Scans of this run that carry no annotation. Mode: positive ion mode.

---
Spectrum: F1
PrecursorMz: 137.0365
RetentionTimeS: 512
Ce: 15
MZ: [130.911, 99.975, 93.087, 93.036, 91.859, 90.963, 87.079, 83.070, 79.038, 70.930, 66.098, 58.980, 58.962, 52.069]
int: [27, 21, 54, 15, 30, 34, 19, 21, 22, 66, 100, 17, 13, 20]

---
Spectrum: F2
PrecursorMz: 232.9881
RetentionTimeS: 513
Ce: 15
MZ: [217.090, 199.092, 195.027, 177.015, 174.021, 172.988, 166.007, 159.064, 152.983, 123.024, 114.944, 108.998, 90.987, 71.050]
int: [6, 7, 28, 6, 6, 6, 8, 11, 7, 7, 13, 100, 82, 11]

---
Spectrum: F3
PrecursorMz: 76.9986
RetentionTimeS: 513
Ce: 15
MZ: [70.391]
int: [100]

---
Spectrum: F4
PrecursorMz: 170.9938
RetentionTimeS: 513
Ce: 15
MZ: [155.078, 154.123, 147.077, 130.058, 128.059, 119.079, 117.066, 115.044, 90.896, 67.949]
int: [66, 93, 21, 34, 63, 28, 21, 100, 21, 21]

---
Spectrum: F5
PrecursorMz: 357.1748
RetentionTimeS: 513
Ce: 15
MZ: [317.981, 265.820, 248.030, 225.016, 211.045, 196.948, 190.124, 180.035, 174.953, 161.202, 145.041, 124.031, 123.003, 95.080]
int: [17, 16, 18, 27, 16, 25, 18, 26, 31, 100, 16, 16, 34, 28]

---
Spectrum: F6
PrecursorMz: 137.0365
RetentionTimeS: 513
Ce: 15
MZ: [135.397, 123.078, 119.902, 109.713, 106.511, 98.956]
int: [14, 23, 35, 13, 15, 100]

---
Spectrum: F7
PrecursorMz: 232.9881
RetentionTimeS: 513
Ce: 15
MZ: [214.037, 213.038, 190.129, 170.994, 151.054, 149.930, 145.100, 135.014, 132.896, 129.065, 121.040, 108.999, 90.989, 86.967]
int: [7, 6, 3, 4, 7, 4, 4, 5, 4, 4, 5, 100, 23, 8]

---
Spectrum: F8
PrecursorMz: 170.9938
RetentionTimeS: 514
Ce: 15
MZ: [158.067, 143.082, 143.038, 121.038, 92.892, 92.045, 89.936]
int: [62, 57, 100, 26, 32, 39, 100]

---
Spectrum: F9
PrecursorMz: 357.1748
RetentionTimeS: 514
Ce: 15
MZ: [318.944, 316.947, 254.213, 251.157, 243.031, 241.177, 180.951, 179.031, 174.986, 152.039, 120.084, 118.995, 104.979, 85.058]
int: [22, 43, 57, 24, 19, 53, 100, 20, 21, 24, 35, 80, 45, 31]

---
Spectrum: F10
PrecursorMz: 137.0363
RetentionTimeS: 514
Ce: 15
MZ: [133.844, 129.897, 128.827, 124.163, 123.088, 105.051, 98.954, 91.086, 91.048, 78.882, 72.048, 63.076, 62.021, 57.902]
int: [29, 100, 98, 31, 28, 32, 34, 66, 41, 40, 91, 22, 31, 25]

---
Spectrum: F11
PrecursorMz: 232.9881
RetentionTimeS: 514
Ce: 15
MZ: [230.969, 195.024, 179.109, 170.997, 170.992, 162.152, 152.055, 130.058, 129.067, 110.955, 108.999, 104.979, 92.991, 90.987]
int: [8, 6, 4, 6, 22, 5, 9, 5, 5, 4, 100, 5, 4, 55]

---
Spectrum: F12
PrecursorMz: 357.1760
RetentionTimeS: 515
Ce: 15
MZ: [320.062, 317.957, 317.890, 297.704, 256.176, 250.845, 241.180, 226.045, 198.944, 196.029, 195.024, 161.053, 125.852, 79.091]
int: [47, 58, 47, 54, 78, 100, 44, 46, 86, 65, 63, 59, 59, 54]

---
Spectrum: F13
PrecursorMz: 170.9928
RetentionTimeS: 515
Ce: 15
MZ: [145.095, 145.060, 143.084, 133.064, 131.057, 127.071, 126.044, 116.054, 92.041, 91.051, 90.987, 77.032]
int: [46, 27, 49, 57, 33, 48, 30, 20, 19, 75, 27, 100]

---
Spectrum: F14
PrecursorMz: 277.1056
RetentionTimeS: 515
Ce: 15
MZ: [277.108, 263.044, 259.712, 235.048, 202.047, 201.043, 198.010, 187.111, 173.047, 135.075, 132.957, 114.946, 85.058, 77.031]
int: [10, 6, 67, 40, 6, 100, 6, 8, 18, 7, 6, 27, 7, 9]

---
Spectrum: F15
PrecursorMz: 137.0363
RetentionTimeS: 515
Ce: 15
MZ: [101.009]
int: [100]

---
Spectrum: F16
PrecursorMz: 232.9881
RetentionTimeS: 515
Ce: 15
MZ: [195.029, 191.937, 170.994, 159.055, 151.052, 150.995, 143.044, 121.041, 116.986, 109.053, 108.999, 98.979, 90.987, 62.994]
int: [9, 4, 9, 4, 7, 11, 4, 9, 5, 6, 100, 5, 45, 6]

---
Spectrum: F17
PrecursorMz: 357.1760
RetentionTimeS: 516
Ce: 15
MZ: [326.999, 326.970, 262.017, 258.823, 252.030, 188.112, 184.074, 179.031, 178.880, 133.966, 132.041, 118.991, 106.066, 98.969]
int: [64, 60, 72, 31, 27, 27, 42, 100, 32, 27, 36, 43, 69, 39]

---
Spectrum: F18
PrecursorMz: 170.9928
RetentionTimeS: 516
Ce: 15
MZ: [156.887, 143.082, 141.126, 131.925, 129.066, 112.951, 109.040, 103.045, 91.047, 90.989, 71.922, 64.972]
int: [31, 36, 19, 31, 28, 58, 35, 32, 100, 72, 61, 49]

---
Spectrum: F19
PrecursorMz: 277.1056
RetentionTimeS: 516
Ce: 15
MZ: [277.106, 236.040, 235.045, 219.149, 217.034, 215.018, 202.046, 201.044, 201.038, 173.051, 172.086, 150.025, 138.039, 114.947]
int: [12, 8, 69, 7, 14, 7, 20, 100, 33, 14, 7, 7, 8, 35]

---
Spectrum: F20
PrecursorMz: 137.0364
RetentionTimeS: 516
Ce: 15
MZ: [120.128, 118.834, 117.011, 113.034, 110.046, 108.924, 95.110, 87.989, 83.102, 82.921, 71.949, 68.979, 64.022, 63.076]
int: [19, 88, 31, 35, 34, 24, 21, 29, 18, 44, 100, 60, 31, 23]

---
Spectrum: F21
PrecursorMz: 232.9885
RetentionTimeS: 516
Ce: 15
MZ: [224.827, 216.141, 199.145, 198.061, 195.027, 175.108, 171.828, 164.978, 135.017, 130.917, 108.999, 98.993, 90.988, 64.972]
int: [9, 4, 14, 6, 18, 4, 11, 10, 20, 4, 100, 8, 69, 12]

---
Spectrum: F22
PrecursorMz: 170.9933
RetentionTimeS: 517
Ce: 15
MZ: [154.982, 148.005, 129.063, 114.948, 96.903, 90.988, 75.908]
int: [46, 73, 73, 98, 100, 39, 73]

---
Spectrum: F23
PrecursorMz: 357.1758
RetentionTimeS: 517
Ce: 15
MZ: [289.953, 280.126, 273.079, 267.096, 254.205, 227.036, 216.954, 216.090, 214.101, 179.028, 178.887, 164.941, 147.007, 121.011]
int: [30, 30, 28, 31, 83, 46, 65, 34, 31, 63, 29, 100, 32, 40]

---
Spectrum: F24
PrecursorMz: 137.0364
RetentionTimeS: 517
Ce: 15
MZ: [115.265, 115.047, 105.568, 98.955, 97.020]
int: [78, 45, 37, 100, 21]

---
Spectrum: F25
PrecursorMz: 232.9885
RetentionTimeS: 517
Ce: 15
MZ: [218.190, 195.028, 190.956, 177.068, 171.078, 170.994, 151.830, 132.898, 129.068, 122.991, 111.003, 108.999, 91.047, 90.987]
int: [6, 25, 5, 6, 5, 32, 7, 4, 4, 10, 12, 100, 5, 41]

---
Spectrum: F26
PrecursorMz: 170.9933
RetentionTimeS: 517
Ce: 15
MZ: [168.076, 157.086, 145.086, 134.985, 133.920, 131.081, 127.076, 93.006, 92.046, 90.988, 90.898]
int: [26, 24, 26, 27, 28, 71, 30, 95, 37, 100, 26]

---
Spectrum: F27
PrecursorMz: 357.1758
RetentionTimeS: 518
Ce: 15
MZ: [339.167, 318.093, 287.079, 254.209, 222.093, 220.068, 196.956, 179.028, 159.058, 147.085, 142.120, 136.917, 118.991, 75.019]
int: [18, 25, 18, 28, 26, 23, 31, 100, 34, 29, 27, 18, 33, 24]

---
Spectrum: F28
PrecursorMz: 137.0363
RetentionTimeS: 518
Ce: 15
MZ: [134.907, 126.874, 126.104, 125.089, 117.865, 116.852, 115.012, 108.028, 98.977, 98.966, 82.973, 75.995, 60.074, 52.986]
int: [50, 84, 100, 24, 17, 22, 16, 41, 32, 24, 18, 50, 17, 16]

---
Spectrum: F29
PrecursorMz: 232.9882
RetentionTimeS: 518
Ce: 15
MZ: [232.987, 227.282, 218.854, 217.118, 195.028, 191.140, 188.226, 188.112, 170.994, 131.025, 121.042, 108.999, 90.990, 90.987]
int: [5, 5, 12, 5, 7, 6, 17, 5, 19, 6, 6, 100, 26, 18]

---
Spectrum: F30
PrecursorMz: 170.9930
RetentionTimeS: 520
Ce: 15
MZ: [169.109, 152.057, 131.082, 104.042]
int: [100, 47, 100, 87]

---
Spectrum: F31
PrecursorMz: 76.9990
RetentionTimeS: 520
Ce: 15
MZ: [62.187]
int: [100]

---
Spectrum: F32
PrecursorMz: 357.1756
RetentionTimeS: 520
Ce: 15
MZ: [293.032, 270.016, 257.087, 237.952, 227.053, 198.942, 198.022, 187.115, 179.030, 160.095, 154.092, 150.055, 118.992, 88.072]
int: [38, 41, 27, 29, 41, 30, 41, 34, 100, 46, 45, 32, 35, 39]

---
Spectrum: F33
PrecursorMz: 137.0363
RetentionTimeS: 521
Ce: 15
MZ: [137.036, 121.083, 98.952]
int: [100, 27, 37]

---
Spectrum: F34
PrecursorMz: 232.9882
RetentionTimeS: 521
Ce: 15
MZ: [205.099, 195.028, 192.063, 177.012, 176.039, 173.055, 131.027, 122.989, 121.042, 113.982, 108.998, 107.023, 95.045, 90.989]
int: [19, 58, 26, 25, 22, 38, 34, 26, 39, 30, 100, 35, 21, 47]

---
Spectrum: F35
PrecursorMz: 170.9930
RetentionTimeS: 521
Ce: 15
MZ: [154.075, 146.054, 138.981, 137.062, 132.898, 132.045, 130.938, 112.947, 91.047, 90.988, 84.045]
int: [55, 52, 27, 94, 34, 62, 69, 32, 55, 100, 28]

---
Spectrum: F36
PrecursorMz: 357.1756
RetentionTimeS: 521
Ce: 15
MZ: [341.175, 340.219, 319.113, 317.949, 316.945, 295.073, 273.041, 255.065, 212.068, 197.038, 195.024, 179.030, 131.027, 123.035]
int: [48, 69, 44, 47, 39, 69, 34, 46, 35, 31, 51, 100, 31, 53]

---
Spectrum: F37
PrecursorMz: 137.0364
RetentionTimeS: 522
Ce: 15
MZ: [137.036, 120.920, 118.874, 118.137, 111.855, 101.864, 98.955, 93.063, 91.048, 88.072, 87.970, 74.088, 71.021, 57.892]
int: [50, 24, 31, 38, 41, 34, 50, 100, 46, 32, 25, 22, 25, 34]

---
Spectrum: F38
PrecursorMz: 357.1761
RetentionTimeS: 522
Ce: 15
MZ: [343.665, 242.068, 235.948, 222.879, 219.951, 217.033, 195.021, 179.033, 178.075, 170.102, 168.791, 168.077, 113.971, 75.020]
int: [24, 14, 17, 21, 47, 18, 19, 30, 16, 22, 100, 17, 16, 15]

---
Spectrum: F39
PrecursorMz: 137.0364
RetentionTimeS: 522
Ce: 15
MZ: [123.063, 115.049, 99.036, 98.958, 98.953, 94.960]
int: [77, 99, 73, 100, 86, 53]

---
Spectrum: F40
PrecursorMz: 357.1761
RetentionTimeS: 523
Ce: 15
MZ: [322.377, 278.712, 244.304, 206.126, 197.038, 196.953, 195.023, 193.015, 179.031, 179.025, 138.004, 122.012, 121.009, 118.991]
int: [68, 43, 38, 57, 44, 38, 100, 74, 76, 38, 63, 54, 67, 62]

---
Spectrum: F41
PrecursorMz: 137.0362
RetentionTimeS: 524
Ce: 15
MZ: [135.110, 127.035, 122.949, 118.101, 114.873, 109.898, 107.967, 104.003, 98.955, 96.010, 87.993, 72.973, 71.000, 57.927]
int: [85, 57, 67, 17, 87, 20, 38, 16, 15, 21, 51, 29, 100, 27]

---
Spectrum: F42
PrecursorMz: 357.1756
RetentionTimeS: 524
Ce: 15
MZ: [326.114, 259.262, 247.730, 238.983, 219.068, 211.140, 199.038, 197.038, 192.899, 179.031, 148.988, 116.852, 75.019, 68.031]
int: [38, 93, 86, 32, 48, 32, 42, 38, 59, 100, 59, 46, 54, 35]

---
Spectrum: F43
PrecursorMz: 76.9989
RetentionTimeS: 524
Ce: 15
MZ: [72.891, 67.438, 55.564, 52.668]
int: [29, 51, 65, 100]

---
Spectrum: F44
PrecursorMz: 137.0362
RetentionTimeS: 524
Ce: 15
MZ: [137.035, 96.954, 91.048]
int: [96, 41, 100]

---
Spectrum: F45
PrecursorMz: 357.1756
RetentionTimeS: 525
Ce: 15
MZ: [317.019, 312.159, 295.022, 256.070, 250.988, 234.115, 223.081, 206.910, 195.023, 189.967, 181.101, 181.002, 135.023, 128.057]
int: [16, 20, 16, 21, 20, 13, 21, 32, 100, 25, 13, 19, 13, 14]

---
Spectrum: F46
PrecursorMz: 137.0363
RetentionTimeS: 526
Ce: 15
MZ: [137.038, 115.887, 115.007, 114.917, 113.148, 104.976, 103.961, 98.094, 91.907, 74.987, 66.973, 65.993, 62.912, 57.040]
int: [44, 47, 27, 20, 19, 19, 100, 59, 48, 29, 31, 18, 18, 27]

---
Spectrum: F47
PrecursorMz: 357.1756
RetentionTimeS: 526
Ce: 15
MZ: [303.895, 289.938, 270.171, 255.063, 236.048, 219.066, 198.940, 197.041, 195.064, 193.147, 179.030, 150.125, 135.056, 105.027]
int: [80, 100, 59, 99, 68, 94, 63, 67, 52, 77, 89, 80, 59, 59]

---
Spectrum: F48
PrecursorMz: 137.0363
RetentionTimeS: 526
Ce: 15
MZ: [120.030, 106.060, 99.003, 91.049]
int: [19, 23, 59, 100]

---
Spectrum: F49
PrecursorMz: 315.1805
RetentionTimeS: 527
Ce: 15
MZ: [315.180, 296.085, 255.153, 251.805, 246.097, 161.053, 159.050, 158.885, 141.971, 139.848, 139.019, 135.989, 135.921, 129.068]
int: [100, 2, 2, 2, 2, 3, 4, 2, 3, 3, 2, 3, 4, 2]

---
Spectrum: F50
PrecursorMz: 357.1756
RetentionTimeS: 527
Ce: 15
MZ: [325.221, 323.200, 273.100, 254.079, 196.954, 195.028, 187.032, 187.002, 182.011, 179.029, 146.076, 118.990, 97.022, 84.036]
int: [14, 19, 23, 16, 13, 12, 17, 49, 14, 100, 14, 14, 23, 33]

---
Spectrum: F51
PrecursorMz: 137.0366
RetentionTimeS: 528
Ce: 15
MZ: [131.075, 117.036, 115.999, 106.070, 103.131, 98.953, 98.085, 88.053, 86.997, 78.948, 70.965, 67.941, 65.932, 54.037]
int: [20, 81, 100, 30, 46, 20, 46, 30, 20, 67, 28, 20, 49, 75]

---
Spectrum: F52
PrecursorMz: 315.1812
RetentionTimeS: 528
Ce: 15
MZ: [315.180, 309.687, 299.922, 275.086, 255.159, 255.152, 235.046, 214.054, 211.192, 195.087, 187.018, 185.866, 150.965, 120.075]
int: [100, 1, 1, 1, 1, 1, 2, 2, 1, 1, 1, 1, 1, 1]

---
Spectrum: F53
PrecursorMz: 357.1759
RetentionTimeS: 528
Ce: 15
MZ: [317.061, 312.092, 309.076, 295.229, 255.063, 236.990, 234.040, 198.944, 195.031, 195.025, 179.028, 120.879, 119.994, 70.056]
int: [75, 39, 41, 42, 51, 62, 55, 100, 48, 60, 89, 46, 53, 39]

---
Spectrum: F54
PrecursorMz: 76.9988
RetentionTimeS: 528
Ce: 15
MZ: [72.455, 54.905]
int: [49, 100]

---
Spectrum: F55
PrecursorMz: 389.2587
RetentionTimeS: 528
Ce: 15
MZ: [389.258, 340.164, 255.067, 251.094, 237.071, 227.056, 198.041, 197.040, 195.026, 180.027, 179.031, 167.009, 118.992, 91.048]
int: [100, 3, 4, 3, 3, 2, 3, 3, 6, 2, 22, 3, 5, 3]

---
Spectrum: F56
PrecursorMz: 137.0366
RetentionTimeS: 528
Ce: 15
MZ: [100.008, 97.974, 91.130, 57.929]
int: [70, 39, 100, 72]

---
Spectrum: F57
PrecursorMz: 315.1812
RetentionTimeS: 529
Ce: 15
MZ: [315.181, 272.124, 241.062, 239.140, 238.299, 214.860, 140.969, 135.114, 132.148, 95.973, 91.049]
int: [100, 1, 1, 1, 1, 1, 1, 1, 1, 1, 1]

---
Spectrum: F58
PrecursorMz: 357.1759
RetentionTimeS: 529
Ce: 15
MZ: [309.276, 296.996, 293.033, 277.919, 272.153, 256.037, 235.031, 220.846, 196.952, 182.949, 179.824, 179.030, 129.071, 105.027]
int: [51, 38, 79, 35, 65, 34, 77, 43, 40, 44, 65, 57, 34, 100]

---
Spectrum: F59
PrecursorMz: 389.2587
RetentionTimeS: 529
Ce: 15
MZ: [389.258, 330.304, 297.114, 281.083, 252.099, 252.092, 251.091, 219.063, 197.044, 196.098, 195.025, 179.034, 179.027, 174.014]
int: [100, 5, 6, 4, 4, 3, 5, 4, 4, 3, 9, 30, 13, 4]

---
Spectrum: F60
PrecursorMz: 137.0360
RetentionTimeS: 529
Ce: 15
MZ: [137.034, 131.909, 131.160, 100.877, 98.955, 96.953, 94.981, 92.874, 87.005, 74.899, 70.930, 70.060, 67.889, 60.056]
int: [96, 21, 17, 35, 21, 17, 76, 19, 100, 60, 87, 31, 22, 38]

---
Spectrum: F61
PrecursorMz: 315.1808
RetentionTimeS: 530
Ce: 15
MZ: [315.181, 305.805, 297.153, 255.160, 255.152, 245.833, 214.245, 205.009, 197.114, 177.027, 175.142, 159.060, 158.070, 134.100]
int: [100, 1, 1, 1, 2, 1, 2, 1, 1, 1, 1, 1, 1, 1]

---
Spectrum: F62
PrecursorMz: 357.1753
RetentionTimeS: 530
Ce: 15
MZ: [319.917, 318.091, 274.239, 258.983, 255.065, 244.836, 222.034, 195.025, 181.024, 179.029, 163.209, 119.995, 118.992, 69.064]
int: [26, 30, 31, 34, 25, 23, 24, 100, 24, 57, 34, 51, 31, 44]

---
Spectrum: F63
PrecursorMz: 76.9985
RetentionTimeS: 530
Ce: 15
MZ: [60.839]
int: [100]

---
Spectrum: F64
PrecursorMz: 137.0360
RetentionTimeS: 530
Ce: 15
MZ: [137.036, 124.010, 116.963, 91.047]
int: [12, 100, 57, 30]

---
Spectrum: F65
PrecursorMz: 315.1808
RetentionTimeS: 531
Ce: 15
MZ: [315.181, 257.088, 256.159, 255.155, 235.044, 215.874, 215.233, 215.128, 182.962, 179.056, 174.954, 173.091, 157.025, 98.969]
int: [100, 1, 1, 2, 2, 1, 1, 1, 1, 1, 1, 1, 1, 1]

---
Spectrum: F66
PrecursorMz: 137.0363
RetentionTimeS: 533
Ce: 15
MZ: [131.899, 126.157, 123.138, 116.963, 107.069, 106.939, 96.864, 95.975, 94.107, 94.020, 85.932, 85.026, 74.988, 74.063]
int: [64, 18, 16, 31, 17, 18, 18, 100, 33, 24, 25, 17, 46, 25]

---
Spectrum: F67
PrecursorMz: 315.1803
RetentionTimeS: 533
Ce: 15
MZ: [315.180, 289.324, 264.087, 260.099, 235.047, 234.954, 228.944, 224.232, 219.966, 190.893, 175.003, 166.103, 160.069, 132.957]
int: [100, 3, 6, 2, 3, 2, 2, 4, 3, 2, 3, 2, 2, 2]

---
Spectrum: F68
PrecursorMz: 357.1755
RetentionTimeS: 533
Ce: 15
MZ: [341.067, 339.662, 281.145, 255.068, 233.919, 219.065, 217.987, 198.986, 195.023, 179.030, 130.992, 130.922, 127.107, 118.991]
int: [10, 13, 8, 22, 10, 9, 7, 5, 8, 10, 100, 9, 8, 7]

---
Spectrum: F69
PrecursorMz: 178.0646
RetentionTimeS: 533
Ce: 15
MZ: [139.034, 138.037, 137.036, 119.025, 91.047, 76.998]
int: [6, 17, 100, 5, 4, 7]

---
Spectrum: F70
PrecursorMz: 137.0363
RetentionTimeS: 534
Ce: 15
MZ: [98.956, 87.990]
int: [66, 100]

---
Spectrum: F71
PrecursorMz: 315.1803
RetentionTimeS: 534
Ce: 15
MZ: [315.181, 269.048, 255.158, 236.046, 235.043, 228.994, 199.187, 198.184, 198.058, 191.897, 183.009, 143.065, 120.963, 118.157]
int: [100, 5, 4, 4, 16, 5, 10, 6, 4, 4, 5, 5, 6, 6]

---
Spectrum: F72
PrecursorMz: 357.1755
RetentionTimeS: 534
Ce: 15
MZ: [272.751, 260.242, 253.058, 231.021, 222.084, 221.079, 219.066, 198.943, 179.030, 153.046, 129.066, 118.993, 109.057, 91.047]
int: [100, 19, 27, 16, 18, 16, 24, 18, 44, 24, 17, 33, 17, 27]

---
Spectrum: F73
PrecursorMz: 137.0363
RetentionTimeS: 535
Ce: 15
MZ: [135.048, 127.935, 124.967, 119.024, 118.023, 110.070, 90.998, 90.023, 85.069, 83.927, 71.038, 64.013, 63.964, 58.955]
int: [23, 100, 43, 28, 20, 22, 34, 42, 40, 38, 19, 46, 89, 92]

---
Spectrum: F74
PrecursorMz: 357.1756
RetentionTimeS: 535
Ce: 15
MZ: [339.863, 339.828, 318.972, 293.073, 266.911, 247.093, 202.924, 197.042, 196.029, 179.032, 167.214, 138.998, 138.857, 124.963]
int: [91, 17, 17, 19, 18, 19, 27, 17, 22, 100, 19, 18, 32, 17]

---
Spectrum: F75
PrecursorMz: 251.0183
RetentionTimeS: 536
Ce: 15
MZ: [236.042, 234.138, 233.094, 232.001, 204.124, 195.027, 192.975, 168.978, 168.042, 159.991, 141.047, 128.942, 126.920, 105.900]
int: [40, 44, 51, 60, 41, 45, 53, 38, 72, 44, 53, 40, 100, 85]

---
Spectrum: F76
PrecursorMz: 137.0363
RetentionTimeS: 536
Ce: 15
MZ: [105.883, 98.956, 76.998, 64.960]
int: [24, 100, 36, 40]

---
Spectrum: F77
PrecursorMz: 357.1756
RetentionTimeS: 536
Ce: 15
MZ: [346.158, 290.280, 272.080, 271.203, 196.024, 195.027, 189.903, 179.031, 175.178, 175.107, 131.025, 125.971, 118.993, 75.019]
int: [35, 30, 32, 34, 43, 48, 27, 47, 34, 42, 35, 100, 50, 37]

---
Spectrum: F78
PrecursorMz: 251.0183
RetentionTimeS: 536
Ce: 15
MZ: [235.056, 234.015, 232.020, 196.934, 192.978, 180.035, 173.087, 172.991, 167.031, 154.996, 148.077, 126.922, 120.948, 91.046]
int: [36, 54, 38, 38, 100, 45, 58, 61, 54, 35, 40, 41, 53, 34]

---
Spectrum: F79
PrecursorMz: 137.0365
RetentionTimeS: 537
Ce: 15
MZ: [137.035, 134.117, 125.028, 124.874, 111.086, 99.002, 98.970, 96.955, 90.983, 80.032, 75.095, 72.968, 70.084, 58.952]
int: [42, 34, 63, 57, 36, 40, 24, 61, 24, 28, 100, 24, 31, 24]

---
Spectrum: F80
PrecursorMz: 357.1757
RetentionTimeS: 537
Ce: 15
MZ: [313.027, 291.246, 237.077, 235.951, 195.028, 195.021, 189.034, 179.916, 179.030, 164.870, 157.082, 119.045, 118.992, 75.018]
int: [14, 100, 21, 16, 22, 27, 13, 17, 40, 16, 21, 14, 14, 14]

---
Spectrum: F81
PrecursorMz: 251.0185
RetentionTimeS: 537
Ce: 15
MZ: [234.014, 224.107, 222.107, 199.040, 191.082, 191.013, 183.104, 179.986, 137.023, 133.872, 130.919, 117.061, 105.014, 93.029]
int: [50, 45, 34, 39, 33, 44, 54, 35, 46, 31, 42, 100, 29, 67]

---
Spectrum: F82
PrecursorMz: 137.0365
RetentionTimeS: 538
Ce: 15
MZ: [137.039, 124.014, 115.035, 99.965, 98.953, 96.955, 89.870, 77.033]
int: [26, 86, 34, 98, 100, 16, 22, 39]

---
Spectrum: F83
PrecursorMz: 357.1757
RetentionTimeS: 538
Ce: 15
MZ: [277.053, 258.054, 237.073, 233.131, 219.064, 212.092, 198.946, 187.001, 179.034, 179.028, 166.085, 125.000, 118.991, 91.048]
int: [68, 77, 60, 64, 80, 70, 68, 62, 81, 100, 64, 66, 81, 62]

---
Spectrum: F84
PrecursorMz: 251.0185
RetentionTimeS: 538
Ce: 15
MZ: [246.903, 237.092, 234.014, 194.989, 186.834, 177.012, 171.109, 164.947, 160.994, 145.887, 134.983, 128.945, 109.094, 77.031]
int: [38, 52, 45, 39, 43, 30, 34, 28, 28, 43, 29, 35, 100, 69]

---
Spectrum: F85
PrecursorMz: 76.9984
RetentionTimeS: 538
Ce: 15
MZ: [65.927]
int: [100]

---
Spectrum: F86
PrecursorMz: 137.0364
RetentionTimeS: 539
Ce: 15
MZ: [134.836, 126.094, 115.049, 110.998, 105.853, 101.864, 98.956, 96.127, 89.897, 86.997, 79.097, 76.998, 67.974, 58.053]
int: [75, 46, 32, 91, 33, 30, 29, 30, 30, 36, 52, 58, 100, 40]

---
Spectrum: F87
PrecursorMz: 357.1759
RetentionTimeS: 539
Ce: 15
MZ: [344.651, 318.375, 285.149, 261.150, 250.982, 232.063, 198.945, 197.105, 195.028, 181.031, 180.032, 179.032, 136.999, 79.030]
int: [27, 19, 18, 33, 18, 20, 20, 25, 50, 45, 20, 100, 19, 27]

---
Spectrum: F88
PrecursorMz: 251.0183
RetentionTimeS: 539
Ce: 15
MZ: [194.958, 192.089, 190.868, 179.141, 172.928, 169.100, 159.992, 148.071, 131.030, 129.947, 126.924, 113.090, 109.945, 105.065]
int: [49, 32, 58, 39, 39, 81, 54, 38, 35, 36, 75, 42, 100, 58]

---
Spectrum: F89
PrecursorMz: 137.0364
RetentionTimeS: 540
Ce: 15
MZ: [137.037, 120.337, 98.954, 93.321, 91.513]
int: [49, 32, 100, 25, 22]

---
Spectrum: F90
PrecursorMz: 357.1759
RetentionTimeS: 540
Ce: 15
MZ: [342.146, 299.980, 295.104, 293.028, 257.046, 233.107, 228.105, 220.885, 196.993, 181.097, 179.031, 158.069, 135.073, 119.081]
int: [21, 36, 43, 29, 21, 31, 100, 35, 26, 31, 57, 29, 31, 28]

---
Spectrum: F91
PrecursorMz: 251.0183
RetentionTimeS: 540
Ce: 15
MZ: [217.116, 204.086, 195.025, 194.956, 188.029, 172.927, 152.941, 143.082, 135.908, 128.942, 127.029, 126.925, 115.931, 76.103]
int: [42, 34, 45, 62, 78, 42, 61, 41, 52, 54, 54, 100, 56, 33]

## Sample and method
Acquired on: Waters SYNAPT G2-S
